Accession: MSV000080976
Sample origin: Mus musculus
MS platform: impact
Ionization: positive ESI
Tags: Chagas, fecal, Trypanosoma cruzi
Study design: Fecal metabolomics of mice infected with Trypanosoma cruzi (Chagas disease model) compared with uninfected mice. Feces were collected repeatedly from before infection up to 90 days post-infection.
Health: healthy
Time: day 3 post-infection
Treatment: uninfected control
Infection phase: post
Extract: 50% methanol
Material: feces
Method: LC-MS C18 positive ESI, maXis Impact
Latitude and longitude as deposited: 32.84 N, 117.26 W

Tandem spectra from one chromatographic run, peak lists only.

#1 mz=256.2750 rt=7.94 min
#ProductMz	rel. int. (%)
88.0824	100
102.0953	92
116.1113	41
158.1571	30

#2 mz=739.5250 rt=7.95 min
#ProductMz	rel. int. (%)
86.1021	56
108.0905	10
116.0755	62
117.0958	20
120.0859	46
233.1687	31
261.1617	22
263.1427	81
346.2794	13
364.2859	16
459.3595	71
460.3636	23
737.4877	100
737.9869	97

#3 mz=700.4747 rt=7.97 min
#ProductMz	rel. int. (%)
103.0448	27
108.0909	32
117.0962	100
131.0726	21
157.1076	23
157.1282	24
175.1367	58
186.1279	31
233.1795	24
389.2568	20
447.2978	21
449.2357	26
507.2718	24
681.4116	21

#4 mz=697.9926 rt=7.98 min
#ProductMz	rel. int. (%)
99.0849	28
103.0428	27
117.0957	82
133.0906	24
157.1246	29
175.1373	100
186.1281	24
233.1789	40
389.2526	27
391.1945	25
507.2771	23
623.3558	31
681.3975	25
694.4619	64

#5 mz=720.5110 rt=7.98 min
#ProductMz	rel. int. (%)
87.0464	23
89.0651	21
103.0424	17
117.0966	100
157.1226	39
175.1379	47
180.0916	14
233.1783	18
308.2983	25
319.1392	21
331.2097	18
609.3496	23
667.3966	17
716.9818	42

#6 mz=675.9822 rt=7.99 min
#ProductMz	rel. int. (%)
99.0871	20
103.0432	33
108.0917	29
117.0959	91
137.1100	16
147.0695	22
157.1074	19
157.1248	17
175.1374	100
233.1790	43
313.1982	22
389.2526	20
463.2542	21
649.9333	18

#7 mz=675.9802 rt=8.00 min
#ProductMz	rel. int. (%)
87.0487	27
99.0843	35
103.0440	38
115.0798	30
117.0949	100
133.0891	36
157.1081	27
157.1275	48
175.1375	92
233.1785	51
347.1684	28
463.2480	23
637.3876	28
672.4437	24

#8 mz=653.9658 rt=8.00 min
#ProductMz	rel. int. (%)
87.0496	27
103.0443	29
108.0897	27
117.0957	100
137.1104	21
157.1287	34
175.1359	67
186.1290	20
233.1783	46
255.1603	19
291.2217	22
389.2533	20
419.2305	31
477.2708	29

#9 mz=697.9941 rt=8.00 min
#ProductMz	rel. int. (%)
99.0844	25
117.0951	83
157.1077	47
158.0777	25
175.1363	84
233.1789	32
235.1218	28
333.1573	21
389.2536	37
449.2365	22
507.2804	26
681.4079	24
694.4646	100
694.9618	64

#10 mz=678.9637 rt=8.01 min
#ProductMz	rel. int. (%)
99.0860	17
103.0441	33
115.0814	22
117.0959	100
157.1287	18
175.1359	48
186.1269	17
233.1750	18
313.2025	18
389.2533	17
463.2549	33
521.2898	17
579.3330	19
637.3774	26

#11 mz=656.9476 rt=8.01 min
#ProductMz	rel. int. (%)
87.0489	29
108.0903	30
117.0955	81
157.1077	50
157.1261	31
175.1361	100
233.1794	41
361.1847	47
389.2527	40
419.2265	49
477.2691	39
535.3140	44
593.3483	33
651.3948	38

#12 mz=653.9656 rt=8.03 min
#ProductMz	rel. int. (%)
108.0907	27
115.0795	30
117.0961	100
157.1278	34
175.1372	64
233.1766	47
313.2038	43
389.2539	46
419.2300	36
447.2950	28
477.2695	43
535.3056	26
593.3597	33
651.3901	33

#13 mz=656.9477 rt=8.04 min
#ProductMz	rel. int. (%)
103.0445	42
117.0968	100
157.1091	51
175.1358	27
186.1289	23
233.1775	33
331.2170	21
419.2302	43
447.2950	25
477.2665	48
535.3154	22
593.3503	43
627.4261	37
651.4055	31

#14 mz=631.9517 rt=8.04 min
#ProductMz	rel. int. (%)
87.0493	60
99.0851	47
103.0436	45
108.0916	36
117.0955	100
131.0768	31
133.0914	44
157.1257	53
175.1387	98
233.1762	33
389.2583	42
433.2473	41
491.2894	34
549.3246	31

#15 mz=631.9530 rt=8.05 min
#ProductMz	rel. int. (%)
87.0490	67
99.0857	33
103.0439	42
108.0919	50
115.0800	35
117.0954	100
157.1257	44
175.1365	83
233.1785	64
313.2030	34
375.2051	37
433.2421	44
491.2829	64
607.3496	38

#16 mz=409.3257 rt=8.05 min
#ProductMz	rel. int. (%)
95.0919	6
107.0873	5
113.0062	5
119.0906	5
121.1054	4
135.1230	5
147.1231	11
151.0795	100
191.1104	24
203.1816	10
205.1243	8
268.1873	6
285.1887	6

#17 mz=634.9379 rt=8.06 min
#ProductMz	rel. int. (%)
87.0493	40
117.0956	89
157.1052	42
157.1289	39
175.1361	100
233.1756	36
375.1998	46
389.2521	35
433.2415	70
447.2986	42
491.2837	49
549.3203	34
605.4067	48
607.3703	52

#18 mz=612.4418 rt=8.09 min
#ProductMz	rel. int. (%)
87.0492	43
117.0965	58
175.1373	96
233.1768	77
279.2359	100
505.2938	46
583.3906	67
609.3379	93

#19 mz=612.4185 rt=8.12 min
#ProductMz	rel. int. (%)
117.0955	98
175.1382	87
233.1761	51
279.2318	100
331.1705	44
389.2179	36
447.2576	53
484.3519	41
505.2944	48
563.3386	47
583.4000	68
583.8939	39
609.3498	46
610.3493	47

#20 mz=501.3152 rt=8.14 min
#ProductMz	rel. int. (%)
499.3408	100

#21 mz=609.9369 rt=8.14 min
#ProductMz	rel. int. (%)
87.0491	19
93.0736	17
117.0604	42
117.0945	100
175.1363	34
279.2308	40
389.2095	18
485.3572	25
486.3625	18
563.3441	19
583.3952	25
606.4086	35
607.3209	19
607.4501	23

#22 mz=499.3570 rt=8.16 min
#ProductMz	rel. int. (%)
481.3305	45
482.3326	23
483.3405	11
497.3583	100

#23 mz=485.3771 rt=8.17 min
#ProductMz	rel. int. (%)
187.0757	8
321.2793	100
322.2793	17
482.3682	11
483.2645	6
483.3017	6
483.3813	71

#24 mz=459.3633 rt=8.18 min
#ProductMz	rel. int. (%)
95.0907	6
109.1058	6
149.1000	9
163.1157	7
165.0954	100
166.0980	9
175.1185	8
177.0949	11
191.1087	11
203.1123	7
205.1266	20
231.1399	6
457.2927	7
457.3498	32

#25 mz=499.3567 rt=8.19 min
#ProductMz	rel. int. (%)
372.2164	20
481.3255	22
497.2624	17
497.3277	100
497.3631	84

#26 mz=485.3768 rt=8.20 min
#ProductMz	rel. int. (%)
321.2798	7
399.3247	5
482.3700	5
483.3826	100

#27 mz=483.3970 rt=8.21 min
#ProductMz	rel. int. (%)
194.1315	12
300.0638	8
321.2773	59
322.2834	14
331.2688	8
399.3225	13
451.3551	8
453.3660	14
480.3235	12
481.2868	18
481.3662	100

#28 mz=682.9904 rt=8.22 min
#ProductMz	rel. int. (%)
99.0861	20
103.0437	37
117.0954	100
157.1236	38
175.1364	76
205.1102	22
233.1802	48
291.2184	23
361.1850	28
389.2519	23
419.2291	27
477.2674	34
593.3500	33
651.3890	25

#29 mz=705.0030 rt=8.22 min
#ProductMz	rel. int. (%)
87.0483	33
103.0461	28
115.0791	38
117.0957	100
157.1271	41
175.1373	95
186.1257	25
215.1502	27
233.1791	59
313.1968	26
389.2552	33
463.2517	23
701.4722	42
701.9702	27

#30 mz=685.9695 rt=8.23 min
#ProductMz	rel. int. (%)
99.0846	27
117.0959	100
157.1236	23
175.1368	49
186.1266	24
233.1781	27
331.2136	24
361.1841	30
389.2527	28
447.2948	25
477.2699	23
535.3064	28
593.3497	35
651.3874	29

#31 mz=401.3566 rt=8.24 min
#ProductMz	rel. int. (%)
95.0904	9
97.0694	56
109.0696	100
110.0734	8
121.1059	7
123.0849	18
133.1056	8
135.1219	7
147.1217	10
149.1366	9
159.1200	8
177.1318	10
299.2399	15
383.3331	28

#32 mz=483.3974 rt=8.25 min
#ProductMz	rel. int. (%)
187.0397	15
194.1314	12
321.2795	57
453.3707	20
454.3769	13
481.3646	100

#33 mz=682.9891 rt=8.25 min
#ProductMz	rel. int. (%)
99.0853	38
103.0451	37
108.0914	26
115.0788	26
117.0952	100
157.1078	34
175.1381	47
233.1764	58
361.1824	31
389.2535	27
419.2305	34
477.2763	32
679.4531	63
679.9632	30

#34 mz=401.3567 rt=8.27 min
#ProductMz	rel. int. (%)
81.0753	8
97.0699	66
107.0904	8
109.0697	100
109.1056	9
110.0731	8
121.1060	8
123.0852	16
133.1062	8
147.1211	9
149.1367	8
161.1372	8
299.2407	14
383.3341	23

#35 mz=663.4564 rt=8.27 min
#ProductMz	rel. int. (%)
87.0503	29
99.0845	29
115.0786	34
117.0949	100
157.1333	24
175.1348	62
233.1770	23
375.2003	32
389.2493	30
433.2448	41
491.2833	53
549.3251	44
607.3656	29
634.4286	24

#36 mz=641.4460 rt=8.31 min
#ProductMz	rel. int. (%)
99.0861	29
117.0608	28
117.0956	96
157.1117	27
157.1246	35
175.1371	100
233.1764	32
331.1703	24
371.2433	30
389.2544	34
447.2964	24
505.3030	29
612.4140	35
612.9163	29

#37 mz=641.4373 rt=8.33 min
#ProductMz	rel. int. (%)
117.0602	25
117.0959	100
157.1240	26
175.1357	64
186.1298	31
233.1756	33
389.2165	26
447.2553	30
447.2969	34
505.2994	27
563.3458	25
612.4229	29
612.9176	36
621.3831	28

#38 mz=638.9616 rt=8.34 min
#ProductMz	rel. int. (%)
117.0608	56
117.0955	97
133.0898	36
157.1083	33
157.1254	30
175.1014	46
175.1367	100
233.1773	35
389.2183	36
447.2585	58
505.3018	39
581.2510	49
612.9233	36
635.4331	51

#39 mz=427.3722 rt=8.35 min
#ProductMz	rel. int. (%)
137.1010	6
149.1010	15
163.1154	8
165.0955	100
166.0984	10
175.1152	5
177.0953	13
189.0937	4
189.1313	5
191.1099	18
203.1082	10
205.1249	14
219.1412	6

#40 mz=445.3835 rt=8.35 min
#ProductMz	rel. int. (%)
147.1194	5
149.1004	12
149.1357	5
165.0955	100
166.0984	15
177.0941	19
191.1093	15
203.1114	11
205.1262	22
206.1264	5
217.1261	7
219.1410	8
231.1411	8
427.3610	16

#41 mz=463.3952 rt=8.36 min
#ProductMz	rel. int. (%)
149.0997	8
163.1153	7
165.0949	100
166.0986	12
175.1150	5
177.0946	11
191.1098	10
203.1099	10
205.1256	17
219.1421	7
231.1414	7
427.3580	21
428.3616	9

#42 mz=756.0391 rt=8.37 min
#ProductMz	rel. int. (%)
99.0868	42
103.0448	21
115.0792	34
117.0945	100
133.0914	21
157.1263	26
175.1362	67
186.1259	27
233.1771	55
485.3547	21
623.3691	29
681.4078	30
739.4456	21
752.5043	28

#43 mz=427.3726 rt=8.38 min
#ProductMz	rel. int. (%)
135.0855	4
137.0998	7
149.1002	11
163.1161	11
165.0953	100
166.0981	11
175.1151	5
177.0940	13
191.1118	11
203.1076	6
205.1262	19
219.1413	5
231.1415	4

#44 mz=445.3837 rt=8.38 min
#ProductMz	rel. int. (%)
149.1002	21
163.1162	7
165.0950	100
166.0977	13
175.1153	6
177.0963	14
189.0938	6
191.1088	13
203.1082	11
205.1249	17
206.1323	7
219.1392	7
233.1549	6
427.3598	12

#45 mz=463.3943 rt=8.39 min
#ProductMz	rel. int. (%)
149.1008	14
163.1154	10
165.0951	100
166.0980	9
175.1157	7
177.0937	14
189.0943	6
191.1101	12
203.1095	10
205.1257	23
219.1421	10
231.1407	8
427.3580	22
428.3644	6

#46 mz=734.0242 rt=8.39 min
#ProductMz	rel. int. (%)
99.0855	22
108.0907	32
117.0955	99
157.1089	35
157.1262	39
175.1377	100
176.1415	26
233.1760	66
313.2019	25
389.2509	45
463.2513	25
505.3318	23
579.3414	26
637.3781	30

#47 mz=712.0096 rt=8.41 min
#ProductMz	rel. int. (%)
87.0495	35
99.0857	25
103.0452	38
108.0907	28
117.0961	100
157.1246	35
175.1366	99
186.1285	34
233.1764	48
419.2266	30
477.2707	29
563.3765	22
651.3979	24
709.4342	31

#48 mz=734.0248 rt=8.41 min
#ProductMz	rel. int. (%)
99.0857	26
103.0453	35
115.0790	43
117.0960	100
157.1064	32
157.1282	25
175.1364	97
233.1768	53
389.2578	27
405.2050	24
447.2955	27
505.3361	27
695.4197	27
730.4942	41

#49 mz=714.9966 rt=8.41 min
#ProductMz	rel. int. (%)
115.0802	37
117.0949	100
157.1076	49
157.1255	30
175.1378	88
186.1275	38
233.1777	40
389.2511	67
419.2260	39
477.2663	38
535.3122	43
593.3506	45
651.3958	49
709.4393	42

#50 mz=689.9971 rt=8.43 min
#ProductMz	rel. int. (%)
87.0504	18
99.0867	31
103.0431	25
115.0784	21
117.0955	100
157.1272	30
161.0847	22
175.1371	80
233.1766	24
313.2040	20
375.1991	20
447.2913	20
549.3205	19
607.3674	25

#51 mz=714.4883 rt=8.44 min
#ProductMz	rel. int. (%)
87.0505	28
103.0431	38
117.0952	100
157.1095	55
157.1268	42
175.1380	43
186.1278	29
233.1786	42
361.1867	37
389.2520	41
419.2294	31
593.3545	32
651.3937	40
709.4326	40

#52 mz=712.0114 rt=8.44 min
#ProductMz	rel. int. (%)
99.0862	39
115.0800	36
117.0936	91
175.1372	100
233.1779	38
361.1908	38
447.2906	27
477.2740	29
535.3063	36
593.3527	38
651.3912	25
708.4780	48
708.7944	49
709.4560	62

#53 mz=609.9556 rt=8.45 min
#ProductMz	rel. int. (%)
87.0507	28
99.0858	39
115.0799	23
117.0956	100
133.0904	34
175.1377	57
233.1784	42
313.1936	28
331.2097	35
389.2547	77
447.3000	54
505.3380	67
563.3814	37
606.3807	32

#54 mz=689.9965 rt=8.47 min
#ProductMz	rel. int. (%)
87.0492	25
99.0857	51
103.0415	22
108.0923	25
115.0806	37
117.0945	100
133.0921	21
137.1114	24
157.1263	56
175.1369	79
233.1790	48
433.2418	37
665.4142	24
686.4615	29

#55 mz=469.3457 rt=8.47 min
#ProductMz	rel. int. (%)
187.0054	5
187.0402	100
188.0444	10
205.0500	5

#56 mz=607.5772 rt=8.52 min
#ProductMz	rel. int. (%)
123.1219	10
135.1198	18
137.1370	10
149.1362	13
175.1469	10
189.1693	9
191.1836	11
203.1837	19
205.1993	17
243.2120	10
257.2310	13
285.2604	13
369.3540	100
370.3573	26

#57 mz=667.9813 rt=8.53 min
#ProductMz	rel. int. (%)
87.0491	30
99.0876	30
115.0792	35
117.0951	93
157.1257	29
175.1362	77
233.1803	48
389.2487	29
447.2935	31
641.4399	35
664.7667	61
665.0950	100
665.4351	38
665.7700	36

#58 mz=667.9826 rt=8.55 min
#ProductMz	rel. int. (%)
115.0812	39
117.0938	100
175.1362	62
233.1820	35
313.1992	33
389.2252	30
447.2575	28
447.3063	28
563.3784	30
664.4514	54
664.7661	82
664.9560	29
665.1008	76
665.4300	63

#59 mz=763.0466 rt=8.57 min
#ProductMz	rel. int. (%)
87.0506	22
99.0845	18
103.0429	19
115.0785	24
117.0962	100
157.1060	20
157.1259	40
175.1366	59
233.1769	50
331.2096	20
389.2542	33
505.3343	18
637.3766	19
695.4184	27

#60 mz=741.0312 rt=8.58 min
#ProductMz	rel. int. (%)
99.0863	19
103.0432	22
108.0905	25
115.0792	22
117.0955	100
157.1263	33
175.1370	71
186.1286	20
233.1773	45
389.2546	25
438.2893	19
447.2977	26
505.3369	22
709.4360	20

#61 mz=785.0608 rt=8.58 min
#ProductMz	rel. int. (%)
87.0493	19
99.0851	24
103.0444	14
108.0895	15
115.0800	25
117.0955	100
157.1109	14
157.1267	25
175.1379	37
186.1311	17
233.1774	25
781.0289	24
781.5294	65
782.0218	33

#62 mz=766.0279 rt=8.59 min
#ProductMz	rel. int. (%)
99.0863	31
115.0799	42
117.0957	100
157.1098	24
175.1368	65
186.1286	33
233.1768	37
331.2117	25
389.2522	41
447.2949	46
463.2508	24
579.3354	28
695.4152	44
753.4591	32

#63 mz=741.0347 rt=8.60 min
#ProductMz	rel. int. (%)
87.0495	37
99.0859	31
108.0915	31
115.0804	41
117.0954	94
157.1073	28
157.1258	37
175.1366	100
186.1275	36
233.1777	45
419.2268	32
447.2953	32
505.3373	32
563.3782	26

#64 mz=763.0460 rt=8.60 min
#ProductMz	rel. int. (%)
99.0858	24
103.0396	16
115.0792	22
117.0956	100
157.1093	24
157.1248	29
175.1363	63
233.1776	54
389.2517	17
447.2933	27
521.3051	17
695.4177	29
753.4624	17
759.5125	46

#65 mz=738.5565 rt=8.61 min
#ProductMz	rel. int. (%)
99.0851	29
115.0805	30
117.0955	100
157.1264	27
175.1365	59
233.1773	47
389.2529	44
447.2943	37
477.2697	19
505.3353	37
535.3188	19
563.3751	20
736.4966	63
736.9907	57

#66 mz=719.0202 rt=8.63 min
#ProductMz	rel. int. (%)
99.0863	37
103.0440	39
115.0791	45
117.0956	88
157.1251	42
175.1378	100
186.1285	26
233.1777	62
389.2538	37
433.2440	26
447.2923	26
491.2820	33
607.3685	39
665.4099	25

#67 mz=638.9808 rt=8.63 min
#ProductMz	rel. int. (%)
117.0956	80
157.1255	26
175.1379	57
233.1756	28
331.2121	34
389.2558	28
447.2952	76
505.3326	57
563.3808	47
621.4131	35
635.4135	59
635.7504	100
636.0857	69
636.4180	32

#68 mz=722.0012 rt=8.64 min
#ProductMz	rel. int. (%)
87.0494	32
99.0858	40
115.0804	34
117.0967	100
157.1080	31
157.1267	51
161.0830	31
175.1375	65
186.1270	41
233.1764	44
389.2552	31
491.2852	43
607.3652	35
665.4080	33

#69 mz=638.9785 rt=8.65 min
#ProductMz	rel. int. (%)
117.0949	71
157.1259	34
175.1367	52
233.1776	41
313.2008	34
331.2130	36
389.2506	58
447.2952	75
505.3388	44
621.4191	49
635.4163	59
635.7497	100
636.0821	62
636.4169	59

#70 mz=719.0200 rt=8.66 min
#ProductMz	rel. int. (%)
87.0486	33
103.0437	27
108.0908	28
115.0797	34
117.0968	100
157.1264	44
175.1374	96
186.1260	22
389.2541	20
433.2379	23
447.2961	26
607.3608	30
665.4043	23
715.4928	19

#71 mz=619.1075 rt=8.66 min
#ProductMz	rel. int. (%)
99.0855	43
117.0966	100
133.0904	53
144.0798	27
157.1231	34
175.1373	71
233.1777	38
389.2542	33
447.2964	42
477.9896	28
505.3326	41
540.0103	44
563.3777	35
597.3481	34

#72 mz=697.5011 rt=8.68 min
#ProductMz	rel. int. (%)
99.0856	45
117.0962	100
133.0924	27
144.0824	27
157.1088	24
157.1281	41
175.1380	93
186.1279	29
233.1767	52
389.2157	33
389.2525	34
447.2565	26
505.2978	27
621.3807	23

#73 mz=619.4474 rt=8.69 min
#ProductMz	rel. int. (%)
117.0952	91
133.0912	79
157.1267	43
175.1369	94
331.2073	42
389.2545	100
447.2976	72
477.9906	59
481.2566	39
505.3322	55
539.3124	35
540.0049	86
558.0152	36
597.3406	77

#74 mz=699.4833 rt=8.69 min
#ProductMz	rel. int. (%)
117.0956	100
157.1081	33
157.1261	33
175.1366	86
233.1788	30
313.2005	45
389.2165	39
389.2540	44
447.2570	38
447.2961	39
505.3087	27
505.3326	31
563.3425	34
621.3809	34

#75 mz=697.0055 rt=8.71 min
#ProductMz	rel. int. (%)
99.0861	26
117.0572	27
117.0953	100
157.1084	32
157.1252	40
175.1364	82
186.1279	23
233.1783	32
291.2225	22
389.2515	29
447.2618	33
505.3045	47
670.4515	27
679.4221	26

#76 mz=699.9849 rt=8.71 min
#ProductMz	rel. int. (%)
115.0800	25
117.0619	30
117.0953	100
157.1085	27
157.1262	49
175.1377	69
186.1282	30
233.1802	31
389.2574	38
447.2570	33
447.2944	30
505.3002	31
563.3414	27
621.3839	41

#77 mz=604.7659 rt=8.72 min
#ProductMz	rel. int. (%)
115.0796	42
117.0943	100
133.0900	38
175.1365	45
313.2023	42
389.2556	47
433.2580	31
437.2372	53
447.2979	76
448.2975	33
495.2849	63
505.3383	56
520.3278	33
563.3753	32

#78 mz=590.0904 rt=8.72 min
#ProductMz	rel. int. (%)
99.0852	34
117.0957	100
133.0915	37
175.1386	33
233.1795	34
313.2033	33
331.2104	34
371.2417	51
389.2517	69
393.2162	48
447.3004	60
505.3347	52
563.3766	37
567.3358	45

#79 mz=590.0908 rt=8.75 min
#ProductMz	rel. int. (%)
87.0493	39
99.0864	49
117.0963	100
175.1363	70
188.1074	40
389.2530	71
447.2932	74
451.2522	57
498.3079	36
503.3242	41
505.3352	58
563.3736	38
567.3376	36
586.7043	40

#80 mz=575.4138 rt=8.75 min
#ProductMz	rel. int. (%)
115.0790	59
117.0964	97
144.0814	37
175.1356	85
233.1777	47
313.2013	66
371.2453	36
389.2500	100
393.2135	48
407.2280	55
429.2830	39
447.2945	96
505.3314	46
563.3766	59

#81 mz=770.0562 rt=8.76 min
#ProductMz	rel. int. (%)
87.0497	26
99.0849	29
108.0910	26
115.0797	39
117.0957	94
157.1259	39
175.1359	100
186.1277	35
233.1788	48
389.2521	35
477.2667	27
505.3365	24
651.3929	27
767.4791	24

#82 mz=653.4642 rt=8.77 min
#ProductMz	rel. int. (%)
115.0796	71
117.0951	96
133.0896	100
144.0805	42
175.1351	50
177.1148	43
233.1776	57
389.2518	44
393.2137	38
505.3312	43
565.3538	36
595.3866	43
639.3883	36
651.4291	37

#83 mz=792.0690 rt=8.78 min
#ProductMz	rel. int. (%)
87.0484	30
99.0861	46
103.0439	28
108.0910	32
117.0969	100
157.1105	23
157.1260	44
175.1368	97
186.1271	41
233.1771	40
389.2556	29
447.2956	37
753.4670	22
788.5332	30

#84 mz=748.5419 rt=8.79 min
#ProductMz	rel. int. (%)
99.0855	25
108.0904	27
115.0791	36
117.0965	92
133.0920	27
157.1268	43
175.1369	65
186.1284	27
233.1794	25
433.2425	30
744.8465	73
745.1822	100
745.5145	79
745.8522	42

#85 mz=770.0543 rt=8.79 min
#ProductMz	rel. int. (%)
87.0494	22
115.0794	21
117.0962	100
157.1089	29
175.1364	72
177.1195	24
233.1780	35
291.2206	26
447.2961	38
477.2671	22
651.3896	24
709.4233	27
766.5176	22
767.4744	26

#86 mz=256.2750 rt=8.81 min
#ProductMz	rel. int. (%)
69.0745	25
70.0706	61
81.0755	23
83.0923	38
84.0869	100
97.1056	33
238.2591	70

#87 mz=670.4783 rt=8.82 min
#ProductMz	rel. int. (%)
117.0957	100
157.1067	29
175.1363	52
186.1271	23
233.1794	22
313.2008	29
331.2152	28
389.2550	65
447.2932	85
448.2982	30
505.3346	71
506.3385	23
563.3792	50
621.4205	57

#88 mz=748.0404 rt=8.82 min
#ProductMz	rel. int. (%)
108.0915	16
117.0956	38
133.0893	16
157.1259	16
175.1360	26
233.1774	15
447.2949	14
563.3840	17
607.3671	16
744.8450	55
745.1813	100
745.5175	65
745.8506	29
746.1827	15

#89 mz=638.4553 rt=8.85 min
#ProductMz	rel. int. (%)
99.0856	28
115.0783	23
117.0952	100
133.0892	31
144.0817	25
175.1379	57
371.2430	26
389.2515	52
447.2966	50
455.2725	23
505.3328	31
513.3094	24
539.3101	29
563.3793	36

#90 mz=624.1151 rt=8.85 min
#ProductMz	rel. int. (%)
87.0479	5
117.0941	16
133.0905	7
175.1377	13
233.1767	7
313.2032	5
331.2104	5
389.2534	9
437.2370	6
447.2915	6
477.9900	5
505.3337	6
540.0044	6
622.0294	100

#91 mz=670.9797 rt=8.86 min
#ProductMz	rel. int. (%)
115.0796	31
117.0957	70
157.1083	44
175.1353	63
233.1808	30
313.2001	32
331.2081	29
389.2529	86
447.2958	100
448.2978	21
505.3355	84
563.3771	70
621.4188	44
669.4395	41
